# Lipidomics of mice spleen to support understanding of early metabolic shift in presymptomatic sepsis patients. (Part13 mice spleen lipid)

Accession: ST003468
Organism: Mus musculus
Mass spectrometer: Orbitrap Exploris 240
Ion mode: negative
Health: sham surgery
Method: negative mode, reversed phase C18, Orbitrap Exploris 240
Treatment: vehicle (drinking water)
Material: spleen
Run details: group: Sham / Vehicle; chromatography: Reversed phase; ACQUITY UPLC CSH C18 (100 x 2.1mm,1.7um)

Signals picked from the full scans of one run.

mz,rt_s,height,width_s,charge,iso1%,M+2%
875.145,810,2.1e7,4,1,83,77
1003.170,810,7.4e6,5,1,69,46
1001.171,810,6.2e6,5,1,95,-
1029.188,810,3.8e6,4,1,92,53
1102.087,810,3.8e6,4,1,72,50
1100.089,810,3.1e6,4,1,106,-
971.189,810,3.0e6,4,-,-,-
894.156,810,2.1e6,4,-,-,-
1090.059,810,1.6e6,3,1,93,-
780.590,812,3.1e6,4,1,50,11
951.234,813,4.8e7,4,1,88,78
1019.221,813,6.6e6,3,1,94,88
943.203,813,6.4e6,3,1,58,35
941.205,813,5.1e6,3,1,94,-
815.178,813,4.6e6,3,1,79,61
905.228,813,3.8e6,4,1,76,83
743.139,813,2.1e6,4,1,69,60
593.122,813,2.0e6,4,1,52,33
728.559,814,2.8e6,5,1,50,-
1109.248,815,1.8e6,3,1,105,81
965.195,815,7.0e7,4,1,95,90
875.145,815,2.7e7,4,1,84,76
803.105,815,4.3e6,4,-,-,-
804.106,815,4.0e6,4,1,71,36
893.155,815,3.7e6,3,1,76,71
1011.200,816,1.6e7,4,1,100,93
804.590,816,1.6e6,5,1,37,-
778.575,817,4.1e6,4,1,47,-
925.662,817,3.8e6,5,1,61,19
1173.290,817,1.6e8,3,1,112,-
223.028,817,5.8e7,3,-,-,-
239.060,817,5.3e7,3,-,-,-
857.675,817,3.9e7,5,1,52,14
313.078,817,2.7e7,3,1,25,10
202.079,817,7.9e6,5,1,12,-
224.027,817,7.6e6,3,1,8,-
240.059,817,6.4e6,3,1,6,-
1164.265,817,6.2e6,4,1,116,97
225.025,817,6.2e6,3,-,-,-
297.047,817,5.7e6,3,1,24,11
1163.265,817,5.3e6,4,-,-,-
241.056,817,5.1e6,3,-,-,-
1243.263,817,5.0e6,5,1,96,78
1242.277,817,3.8e6,3,-,-,-
387.097,817,3.8e6,3,1,31,17
1191.283,817,3.7e6,4,1,113,64
1190.282,817,3.0e6,5,-,-,-
1241.276,817,2.8e6,4,-,-,-
203.087,817,2.4e6,5,-,-,-
1199.286,817,1.6e6,3,1,117,87
1086.129,818,3.3e6,5,1,89,62
1085.127,818,2.7e6,6,-,-,-
831.659,819,7.6e6,5,1,53,18
1176.182,819,6.2e6,9,1,98,70
1175.182,819,4.7e6,10,-,-,-
815.178,819,1.3e7,4,1,74,61
743.139,819,7.9e6,4,1,69,54
905.228,819,2.2e6,4,-,-,-
593.122,819,1.7e6,5,1,55,37
1115.211,820,2.0e7,8,1,109,108
1025.161,820,1.2e7,8,1,98,90
1229.205,820,2.5e6,5,1,93,105
1099.197,820,1.8e6,7,1,84,54
1098.202,820,1.5e6,7,-,-,-
1161.225,821,1.6e6,6,1,94,66
815.178,826,2.3e7,5,1,82,67
593.122,826,1.5e7,4,1,54,38
905.228,826,1.3e7,4,-,-,-
906.229,826,1.3e7,4,1,90,49
743.139,826,5.1e6,5,1,69,49
1019.221,826,5.0e6,5,1,91,84
639.127,826,4.9e6,4,1,54,44
943.203,826,3.7e6,5,1,61,39
941.204,826,3.2e6,5,1,93,-
968.226,826,2.2e6,5,1,92,80
1218.134,827,3.7e6,4,1,101,74
1217.134,827,3.0e6,5,-,-,-
638.573,830,1.6e6,3,1,38,11
1055.245,831,5.5e6,3,1,92,91
1235.145,831,3.5e6,3,1,113,-
844.643,831,3.4e6,4,1,55,41
1169.238,831,2.1e6,3,1,102,101
1093.221,831,1.6e6,4,1,76,57
854.672,832,1.5e7,4,1,53,15
965.195,832,1.3e7,3,1,86,82
875.145,832,3.8e6,3,1,81,70
922.659,832,2.9e6,4,1,54,16
828.656,833,3.9e6,4,1,56,16
680.575,834,3.2e6,3,1,46,38
707.594,834,1.9e6,3,1,42,-
690.604,835,1.0e7,4,1,47,12
1328.168,835,1.8e6,7,1,97,84
743.139,836,2.0e7,4,1,71,58
965.194,836,1.5e7,4,1,87,84
1055.244,836,1.4e7,3,1,104,90
224.027,836,3.5e6,3,1,10,-
875.145,836,3.4e6,4,-,-,-
876.145,836,3.1e6,3,1,74,35
1247.309,837,1.0e8,3,1,118,-
223.028,837,3.0e7,3,-,-,-
